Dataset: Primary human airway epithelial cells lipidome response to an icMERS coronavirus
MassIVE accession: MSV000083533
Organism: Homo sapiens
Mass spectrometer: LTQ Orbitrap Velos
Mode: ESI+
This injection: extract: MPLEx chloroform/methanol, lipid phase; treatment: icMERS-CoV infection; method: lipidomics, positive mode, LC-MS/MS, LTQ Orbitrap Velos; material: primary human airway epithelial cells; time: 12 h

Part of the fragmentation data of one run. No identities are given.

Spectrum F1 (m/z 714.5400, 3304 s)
<697.4810, 3>
<696.6964, 4>
<695.7080, 2>
<679.4547, 6>
<678.5853, 2>
<654.7117, 1>
<590.7024, 2>
<574.6522, 1>
<573.6178, 95>
<533.7993, 1>
<480.4366, 2>
<474.3945, 11>
<184.0832, 100>

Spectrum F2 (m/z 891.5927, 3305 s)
<646.4653, 4>
<575.4754, 6>
<507.0443, 4>
<381.3096, 4>
<331.4130, 5>
<265.7884, 4>
<259.2725, 4>
<221.7697, 5>
<186.0769, 10>
<185.0771, 19>
<184.0732, 100>
<166.2043, 3>
<115.8384, 4>
<97.9164, 3>

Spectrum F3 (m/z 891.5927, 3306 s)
<873.7373, 3>
<761.5161, 2>
<760.7347, 100>
<759.7072, 32>
<758.8521, 4>
<631.7749, 14>
<607.4769, 2>
<583.4862, 1>

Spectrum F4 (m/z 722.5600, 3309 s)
<364.2619, 1>
<359.2582, 3>
<186.0777, 11>
<185.0769, 25>
<184.0733, 100>
<124.9997, 2>

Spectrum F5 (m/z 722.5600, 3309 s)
<705.7148, 3>
<704.6864, 18>
<666.6377, 2>
<598.6113, 10>
<597.5925, 4>
<581.6483, 5>
<484.4426, 1>
<482.4135, 1>
<480.4251, 1>
<390.2773, 1>
<388.3667, 6>
<365.2408, 1>
<364.2878, 83>
<362.3344, 3>
<361.3866, 2>
<359.3279, 26>
<186.0552, 7>
<185.0254, 28>
<184.0447, 100>

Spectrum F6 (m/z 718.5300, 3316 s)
<700.7554, 1>
<578.2743, 3>
<577.5986, 100>
<576.6521, 31>
<575.6377, 11>
<185.0345, 1>
<184.0457, 13>

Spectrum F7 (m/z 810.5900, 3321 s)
<793.7738, 5>
<792.7720, 3>
<752.6798, 1>
<751.5768, 12>
<723.7688, 3>
<712.7346, 2>
<669.8170, 2>
<648.8134, 3>
<632.7495, 1>
<630.7621, 9>
<629.7817, 2>
<628.8052, 1>
<627.7548, 2>
<625.7062, 7>
<605.7739, 1>
<603.6716, 2>
<546.4837, 1>
<528.5461, 1>
<262.0721, 4>
<208.0338, 1>
<186.0215, 8>
<185.0274, 27>
<184.0491, 100>

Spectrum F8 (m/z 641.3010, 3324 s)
<624.2612, 100>
<622.8325, 10>
<621.7392, 2>
<595.9474, 1>
<585.4449, 32>
<584.4557, 31>
<583.5166, 3>
<582.6508, 1>
<529.5032, 5>
<528.4637, 3>
<477.4761, 1>
<476.4829, 3>
<421.4322, 1>
<420.4223, 4>
<419.4844, 2>
<341.0491, 2>
<340.1327, 23>
<307.3680, 4>

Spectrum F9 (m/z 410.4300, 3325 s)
<401.6692, 7>
<393.3629, 63>
<392.4629, 100>
<391.6667, 27>
<381.3588, 8>
<375.4062, 18>
<374.4078, 19>
<373.4398, 9>
<369.2637, 5>
<360.3369, 6>
<352.4352, 17>
<350.4297, 10>
<336.3269, 7>
<332.3288, 8>
<331.3766, 6>
<306.3367, 12>
<305.2686, 8>
<297.2863, 6>
<284.3474, 24>
<267.1731, 5>
<249.1958, 8>
<242.2730, 9>
<227.2107, 11>
<177.1581, 6>
<155.1467, 6>
<153.1069, 5>
<113.9173, 8>
<102.1346, 11>
<95.1298, 8>
<88.1205, 6>

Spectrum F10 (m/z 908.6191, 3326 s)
<891.9205, 48>
<890.9368, 100>
<870.9012, 28>
<849.9515, 33>
<833.1282, 19>
<829.7148, 18>
<810.4434, 14>
<799.2059, 18>
<769.7649, 10>
<736.7980, 14>
<722.9832, 36>
<680.6488, 20>
<661.5552, 16>
<649.7953, 46>
<648.6437, 8>
<647.6355, 23>
<632.6999, 39>
<601.7360, 33>
<601.0327, 10>
<599.7345, 14>
<589.6710, 19>
<551.6304, 10>
<520.4597, 20>
<490.3917, 15>
<472.3695, 19>
<431.1189, 16>
<429.3300, 10>
<357.3596, 11>
<326.2163, 19>
<323.2963, 13>
<316.7341, 4>
<308.2865, 5>
<283.2693, 9>
<258.1471, 11>
<256.1825, 13>
<204.8286, 9>

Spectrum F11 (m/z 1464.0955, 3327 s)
<1405.2322, 5>
<943.8461, 3>
<942.8979, 4>
<941.7404, 5>
<915.6630, 7>
<889.8485, 1>
<817.8873, 1>
<772.7116, 4>
<759.7039, 4>
<758.6943, 43>
<757.2544, 1>
<747.7607, 1>
<746.6854, 15>
<744.7625, 1>
<732.6853, 100>
<732.0414, 6>
<730.6622, 1>
<720.7817, 4>
<717.6306, 2>
<706.6720, 33>
<705.7180, 5>
<704.8009, 3>

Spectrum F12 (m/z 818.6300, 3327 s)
<800.7515, 3>
<760.7766, 1>
<759.7318, 4>
<635.6356, 1>
<634.4569, 3>
<633.7375, 100>
<632.7582, 16>
<631.7028, 11>
<184.0346, 9>

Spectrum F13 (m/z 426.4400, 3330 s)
<409.4926, 100>
<408.4653, 78>
<396.4767, 26>
<390.3467, 4>
<385.7037, 6>
<384.4314, 5>
<374.8432, 7>
<369.3700, 3>
<366.4525, 8>
<356.4018, 2>
<352.3465, 8>
<339.1336, 2>
<327.3284, 2>
<324.7646, 4>
<296.3201, 11>
<295.2372, 4>
<294.3107, 8>
<250.2484, 8>
<245.0769, 9>
<244.2809, 7>
<229.2502, 6>
<185.1784, 2>
<172.2071, 3>
<169.1060, 8>

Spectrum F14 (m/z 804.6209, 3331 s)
<787.7762, 6>
<786.6522, 15>
<768.9170, 1>
<747.2113, 2>
<746.4863, 6>
<745.5695, 100>
<717.6636, 2>
<663.8231, 2>
<621.5969, 10>
<620.6432, 2>
<619.6738, 44>
<618.7482, 4>
<617.7849, 2>
<605.6555, 33>
<591.4882, 2>
<521.5288, 1>
<397.3165, 1>
<185.0715, 1>
<184.0263, 26>

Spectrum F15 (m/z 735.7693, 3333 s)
<369.3915, 2>
<368.3891, 3>
<187.0812, 6>
<186.0777, 20>
<185.0769, 21>
<184.0732, 100>
<125.0000, 2>

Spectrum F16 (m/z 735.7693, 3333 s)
<719.5156, 1>
<718.6312, 2>
<677.7053, 1>
<370.2252, 2>
<369.4120, 97>
<368.4250, 100>
<186.0277, 3>
<185.0574, 3>
<184.0303, 10>

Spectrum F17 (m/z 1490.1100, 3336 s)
<1431.2679, 7>
<967.8888, 1>
<941.8545, 3>
<915.6182, 5>
<843.8304, 1>
<784.6955, 8>
<773.9366, 1>
<772.7163, 12>
<759.6397, 3>
<758.6834, 100>
<746.6611, 12>
<733.6958, 4>
<732.6715, 86>
<720.8707, 1>
<706.6715, 6>

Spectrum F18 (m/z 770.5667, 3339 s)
<752.6801, 2>
<727.6541, 2>
<711.6128, 25>
<710.6335, 25>
<709.8303, 3>
<629.7022, 21>
<628.6996, 2>
<587.6642, 2>
<586.6818, 4>
<184.1006, 100>

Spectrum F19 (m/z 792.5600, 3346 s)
<774.7004, 1>
<733.5964, 2>
<651.6565, 20>
<612.7704, 2>
<608.6123, 2>
<607.6888, 100>
<606.6928, 18>
<605.7004, 13>
<184.0683, 4>

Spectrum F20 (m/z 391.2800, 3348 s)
<373.4487, 14>
<356.1665, 1>
<347.3792, 1>
<307.3171, 2>
<292.3266, 5>
<289.2653, 1>
<279.8363, 1>
<279.1448, 100>
<261.1747, 21>
<251.0780, 2>
<219.1970, 1>
<191.1898, 2>
<177.2206, 3>
<167.9096, 1>
<166.9922, 21>
<151.0894, 2>
<148.9735, 99>
<123.1249, 1>
<113.1347, 35>
<71.0864, 13>

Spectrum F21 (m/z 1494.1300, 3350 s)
<1435.3682, 3>
<1434.2546, 4>
<931.8062, 2>
<930.7704, 7>
<929.7650, 5>
<832.7472, 2>
<774.6735, 1>
<773.7640, 1>
<762.7924, 4>
<761.7012, 18>
<760.7156, 18>
<759.6932, 6>
<758.7307, 3>
<749.6595, 1>
<748.6755, 26>
<747.7075, 100>
<746.6929, 82>
<735.6987, 3>
<734.6860, 6>
<733.6862, 5>
<732.6704, 2>

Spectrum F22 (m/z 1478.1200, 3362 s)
<1419.3091, 4>
<1418.3175, 3>
<968.8407, 3>
<967.6964, 2>
<941.8734, 3>
<930.8044, 11>
<929.7428, 19>
<915.8652, 2>
<817.7523, 2>
<799.7808, 3>
<798.6477, 3>
<786.7728, 8>
<785.7128, 20>
<784.6912, 14>
<773.6584, 3>
<772.6851, 7>
<761.7668, 5>
<760.6813, 16>
<759.6818, 8>
<758.7104, 24>
<747.6313, 7>
<746.6860, 100>
<746.0800, 5>
<734.7023, 3>
<733.6360, 4>
<732.7042, 70>
<731.8518, 18>
<720.6606, 19>
<719.7688, 8>
<718.7655, 9>
<717.7732, 2>
<707.7634, 3>
<706.6631, 6>
<694.7344, 5>
<693.6483, 24>
<692.6810, 22>

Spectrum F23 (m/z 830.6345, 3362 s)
<813.8220, 2>
<812.7626, 12>
<787.7659, 1>
<772.6290, 8>
<771.6295, 100>
<743.7546, 1>
<732.6931, 1>
<677.4733, 1>
<647.6318, 17>
<645.7205, 60>
<644.8098, 9>
<643.6652, 6>
<631.7303, 8>
<548.5719, 1>
<490.5310, 1>
<478.4482, 2>
<364.3221, 1>
<311.3542, 1>
<246.1625, 1>
<185.0482, 1>
<184.1073, 18>

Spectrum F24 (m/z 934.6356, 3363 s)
<917.8428, 31>
<916.8953, 100>
<900.8073, 13>
<900.0134, 22>
<899.1315, 17>
<882.0872, 13>
<876.9625, 47>
<874.9904, 13>
<858.9006, 13>
<857.0273, 15>
<847.8833, 16>
<836.9264, 15>
<829.2988, 15>
<822.8094, 12>
<814.8329, 13>
<805.1138, 13>
<789.8612, 14>
<772.6523, 31>
<758.8074, 14>
<694.7262, 20>
<674.7781, 42>
<670.6028, 14>
<658.1031, 14>
<631.7205, 24>
<627.7622, 46>
<622.5492, 13>
<610.6914, 17>
<605.7968, 18>
<603.6769, 17>
<594.9089, 12>
<577.7327, 86>
<482.4939, 13>
<473.5551, 15>
<374.1880, 16>
<360.3213, 13>
<358.0148, 39>

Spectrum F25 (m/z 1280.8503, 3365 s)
<1176.8280, 8>
<1120.9281, 7>
<1096.8414, 16>
<1096.0428, 11>
<1064.7942, 13>
<1040.6429, 85>
<1039.6613, 32>
<1008.7280, 34>
<1007.7397, 11>
<986.7159, 10>
<985.7478, 7>
<984.6208, 100>
<983.6826, 61>
<982.7214, 8>
<952.5972, 32>
<951.5101, 12>
<930.7095, 10>
<929.6667, 6>
<928.5256, 68>
<927.5084, 31>
<900.8784, 13>
<899.8462, 9>
<896.5748, 11>
<895.6190, 10>
<874.6897, 6>
<872.5435, 14>
<871.5056, 14>
<844.7719, 14>
<840.5881, 10>
<818.6842, 14>
<817.6274, 12>
<762.5436, 5>
<758.7721, 9>
<732.6139, 15>
<731.6561, 10>
<676.4198, 6>

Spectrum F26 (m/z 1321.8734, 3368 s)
<1304.4484, 2>
<1303.1697, 8>
<1286.5841, 1>
<1171.0082, 4>
<1154.1864, 15>
<1029.7853, 1>
<998.7365, 3>
<975.7179, 2>
<957.1582, 3>
<937.4303, 2>
<808.8652, 9>
<786.8661, 6>
<784.8367, 100>
<783.7157, 3>
<782.8204, 10>
<780.8971, 4>
<768.8975, 6>
<766.8043, 4>
<750.9745, 2>
<748.8373, 3>
<630.5969, 5>
<580.7844, 4>
<538.6476, 6>
<532.4238, 4>
<351.4296, 1>
<326.6803, 2>

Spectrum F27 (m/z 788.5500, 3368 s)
<603.5325, 4>
<187.0812, 2>
<186.0775, 14>
<185.0767, 16>
<184.0732, 100>
<124.9993, 1>

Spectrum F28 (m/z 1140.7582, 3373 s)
<1105.3394, 5>
<1096.3331, 8>
<1095.0031, 20>
<1080.9963, 33>
<1064.1697, 10>
<1041.5922, 5>
<987.0676, 49>
<978.9623, 100>
<956.9795, 10>
<942.9856, 18>
<924.9862, 5>
<881.8257, 32>
<859.9849, 28>
<839.7700, 9>
<821.8156, 11>
<816.8138, 13>
<787.4662, 8>
<785.6361, 18>
<780.9177, 16>
<757.6694, 28>
<695.9692, 24>
<654.8721, 66>
<636.6824, 17>
<630.6344, 22>
<624.8322, 28>
<548.4050, 16>
<539.4072, 14>
<527.3832, 7>
<512.4231, 45>
<457.9196, 6>
<437.3794, 16>
<434.4820, 16>
<422.4741, 7>
<399.1436, 10>
<300.3625, 11>

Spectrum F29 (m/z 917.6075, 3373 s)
<899.8623, 5>
<860.0026, 2>
<816.7292, 1>
<787.7413, 2>
<786.7445, 100>
<785.7798, 39>
<784.8074, 7>
<773.8027, 1>
<772.7599, 18>
<657.7442, 15>
<356.2728, 1>

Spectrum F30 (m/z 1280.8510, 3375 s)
<1207.3256, 2>
<1175.8772, 3>
<1151.9347, 3>
<1119.8951, 4>
<1095.7537, 11>
<1063.7301, 12>
<1041.2722, 2>
<1040.4427, 3>
<1039.6405, 100>
<1007.7014, 29>
<1007.1005, 6>
<985.8853, 7>
<984.5374, 2>
<983.6389, 94>
<982.9781, 16>
<981.9957, 4>
<965.7308, 2>
<951.6801, 22>
<950.8047, 2>
<929.7798, 4>
<927.5275, 46>
<926.6387, 8>
<899.8701, 17>
<897.7836, 2>
<895.6024, 16>
<873.6499, 6>
<871.6055, 10>
<843.7219, 14>
<839.6449, 5>
<817.6577, 19>
<815.6912, 4>
<787.6326, 5>
<785.6488, 2>
<761.6101, 6>
<731.6478, 15>
<675.5961, 3>

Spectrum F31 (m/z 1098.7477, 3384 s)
<1081.8314, 2>
<1080.9753, 7>
<936.9004, 44>
<935.9669, 6>
<785.8004, 9>
<784.7762, 5>
<774.6963, 21>
<613.2960, 4>
<612.6930, 100>
<594.7786, 20>
<498.5019, 8>

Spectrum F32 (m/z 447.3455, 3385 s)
<431.1291, 10>
<429.4771, 6>
<428.4219, 2>
<307.1827, 33>
<289.7666, 2>
<289.1566, 100>
<287.2495, 2>
<167.1040, 2>
<149.0155, 9>
<141.0800, 70>
<99.1139, 17>
<85.0817, 16>

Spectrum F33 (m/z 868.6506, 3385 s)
<692.0095, 4>
<683.5969, 13>
<610.0249, 4>
<468.5403, 4>
<446.3872, 3>
<376.3369, 3>
<342.1547, 4>
<320.1036, 8>
<307.2629, 100>
<294.0888, 61>
<268.2030, 4>
<260.9649, 4>
<184.0732, 69>
<141.8383, 4>
<133.1433, 4>
<106.8894, 5>
<97.1018, 5>
<95.0856, 6>

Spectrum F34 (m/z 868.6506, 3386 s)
<851.8651, 3>
<850.8951, 7>
<833.8752, 1>
<811.4915, 1>
<810.7559, 11>
<809.8787, 2>
<809.1888, 2>
<776.8262, 2>
<770.8408, 1>
<748.7234, 1>
<737.8224, 3>
<736.7618, 1>
<684.7590, 2>
<683.7097, 100>
<609.8008, 4>
<603.7286, 3>
<563.6019, 1>
<552.5479, 1>
<530.4679, 2>
<508.4855, 4>
<506.5822, 1>
<437.2796, 1>
<320.2216, 2>
<308.3029, 1>
<307.3049, 25>
<294.0851, 7>
<196.1244, 1>
<184.0928, 2>

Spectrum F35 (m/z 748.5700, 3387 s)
<730.6443, 7>
<624.6509, 8>
<607.7549, 1>
<390.3199, 4>
<388.3393, 4>
<385.3241, 6>
<364.3263, 13>
<186.0895, 10>
<185.0419, 30>
<184.0750, 100>

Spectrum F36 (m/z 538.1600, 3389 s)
<520.5063, 11>
<505.1054, 29>
<417.0345, 96>
<416.0379, 17>
<415.0353, 13>
<361.0254, 19>
<360.0277, 4>
<359.0283, 9>
<346.9741, 14>
<345.9770, 4>
<344.9753, 7>
<343.0157, 11>
<342.0171, 4>
<341.0183, 2>
<328.9570, 3>
<301.0588, 100>
<300.0622, 40>
<299.0614, 87>
<297.0816, 3>
<283.0481, 48>
<282.0517, 18>
<281.0510, 43>
<241.0912, 5>
<239.0943, 6>
<225.0582, 6>
<224.0637, 3>
<223.0651, 10>
<222.0845, 3>
<221.0841, 11>
<184.0733, 6>
<169.0517, 5>
<168.0555, 3>
<167.0554, 22>
<151.0414, 15>
<150.0437, 7>
<149.0449, 61>

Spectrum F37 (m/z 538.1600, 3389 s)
<521.9130, 3>
<521.1066, 100>
<519.7573, 3>
<505.1697, 31>
<504.2783, 1>
<283.0406, 9>
<282.0665, 4>
<281.1533, 7>

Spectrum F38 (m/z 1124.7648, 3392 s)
<1107.8201, 54>
<1092.8223, 16>
<1062.0918, 24>
<1046.4320, 14>
<1000.6721, 17>
<983.9099, 53>
<970.8472, 19>
<962.9530, 83>
<961.9147, 32>
<842.8411, 48>
<800.7993, 29>
<785.7400, 44>
<751.5507, 27>
<746.9415, 43>
<729.7269, 17>
<638.9967, 69>
<636.9210, 14>
<620.6368, 20>
<612.5607, 30>
<564.4546, 43>
<522.4569, 34>
<521.2822, 13>
<498.4267, 100>
<496.3024, 35>
<432.4423, 20>
<421.3606, 14>
<374.3140, 18>
<371.2346, 20>
<362.4037, 9>
<309.3380, 17>
<306.9117, 9>

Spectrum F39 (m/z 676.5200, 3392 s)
<659.5118, 1>
<658.6465, 34>
<657.7420, 3>
<536.2881, 2>
<535.6330, 51>
<392.3550, 7>
<391.3622, 10>
<390.3360, 5>
<367.3484, 1>
<366.3380, 68>
<365.3704, 100>
<364.3720, 68>
<338.3578, 2>
<337.3503, 3>
<336.3409, 2>
<313.3268, 12>
<312.3304, 19>
<311.3382, 12>
<285.3585, 1>
<184.1560, 1>

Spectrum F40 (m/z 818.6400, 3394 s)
<801.7749, 1>
<800.8550, 6>
<760.6682, 6>
<759.6945, 3>
<758.8378, 2>
<677.6528, 2>
<635.5814, 1>
<634.7883, 2>
<633.6941, 100>
<632.8151, 15>
<631.6927, 15>
<184.0876, 5>
